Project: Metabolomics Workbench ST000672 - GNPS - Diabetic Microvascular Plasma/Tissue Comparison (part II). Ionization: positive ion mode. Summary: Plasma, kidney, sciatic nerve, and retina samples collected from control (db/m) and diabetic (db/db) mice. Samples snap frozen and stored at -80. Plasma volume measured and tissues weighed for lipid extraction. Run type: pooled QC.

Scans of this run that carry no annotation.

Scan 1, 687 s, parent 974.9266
547.478:89; 561.489:157; 575.502:847; 589.521:262; 603.532:216; 631.572:63; 673.603:124; 673.633:47; 675.626:717; 677.643:992; 687.629:165; 689.638:213; 701.642:536; 703.659:999; 715.661:61; 717.678:106; 916.624:48; 939.875:49; 940.013:46; 957.884:100; 958.030:231

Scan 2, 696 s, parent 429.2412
59.062:14; 88.113:48; 89.117:21; 102.128:71; 103.132:55; 165.088:45; 189.102:15; 191.107:15; 265.005:9; 266.878:9; 268.938:9; 290.905:9; 309.063:12; 324.995:35; 341.020:33; 342.214:23; 366.951:12; 368.022:11; 368.937:11; 368.969:21; 369.126:25; 369.149:11; 371.157:32; 376.929:11; 383.322:16; 410.943:8; 411.359:14; 429.238:999

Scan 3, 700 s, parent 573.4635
59.064:174; 88.114:20; 182.167:15; 413.266:11; 415.275:28; 453.183:18; 513.208:13; 513.226:44; 556.268:13; 573.463:999

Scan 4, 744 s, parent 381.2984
59.064:10; 84.084:22; 88.114:140; 102.128:167; 103.132:72; 127.085:11; 135.002:8; 197.087:9; 216.952:13; 237.094:13; 260.955:91; 261.038:10; 279.091:29; 280.096:105; 280.171:34; 280.196:40; 294.175:37; 294.217:26; 298.183:11; 320.950:133; 320.994:19; 321.130:12; 321.148:19; 321.230:8; 322.227:16; 363.005:12; 364.204:8; 381.296:999

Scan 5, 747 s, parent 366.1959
88.113:464; 181.064:15; 201.046:121; 223.106:14; 263.014:16; 279.093:999; 282.184:13; 296.912:11; 324.188:22; 366.200:365

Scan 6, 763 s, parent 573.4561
59.063:171; 413.265:15; 414.268:10; 513.245:33; 529.190:11; 538.503:23; 556.277:6; 573.464:999

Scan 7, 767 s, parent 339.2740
84.084:104; 88.113:251; 98.976:375; 102.128:999; 114.960:91; 127.086:123; 158.997:439; 159.032:184; 176.955:70; 210.163:71; 219.014:174; 219.056:132; 233.154:124; 237.014:168; 238.155:138; 238.184:69; 252.170:193; 254.146:78; 255.140:91; 256.127:207; 256.162:156; 256.203:84; 256.963:526; 278.897:68; 278.961:135; 279.029:68; 279.055:548; 320.953:131

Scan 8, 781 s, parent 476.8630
86.099:340; 88.113:689; 416.975:999

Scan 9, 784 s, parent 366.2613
88.113:489; 102.128:12; 201.046:127; 204.057:14; 223.105:27; 263.018:12; 279.093:999; 282.180:17; 324.191:19; 366.263:176

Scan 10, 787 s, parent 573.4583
59.063:170; 88.115:39; 413.264:14; 414.265:24; 453.187:65; 513.198:86; 538.501:22; 573.465:999

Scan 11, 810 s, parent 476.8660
86.098:202; 88.116:434; 263.017:441; 269.028:89; 286.899:184; 306.892:190; 345.094:101; 356.922:821; 393.218:216; 398.937:217; 398.966:109; 416.241:222; 416.937:444; 416.966:999; 417.045:444; 417.082:832; 441.327:343; 459.299:466; 460.284:350

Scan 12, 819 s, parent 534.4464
55.022:11; 88.113:336; 102.126:46; 115.021:11; 116.024:16; 143.015:49; 143.120:67; 143.154:73; 144.022:49; 144.110:30; 144.161:18; 145.012:104; 163.024:32; 330.222:74; 331.215:213; 397.036:30; 397.051:137; 413.268:93; 427.091:68; 439.130:229; 517.219:104; 517.332:46; 517.351:12; 517.418:999; 534.444:839
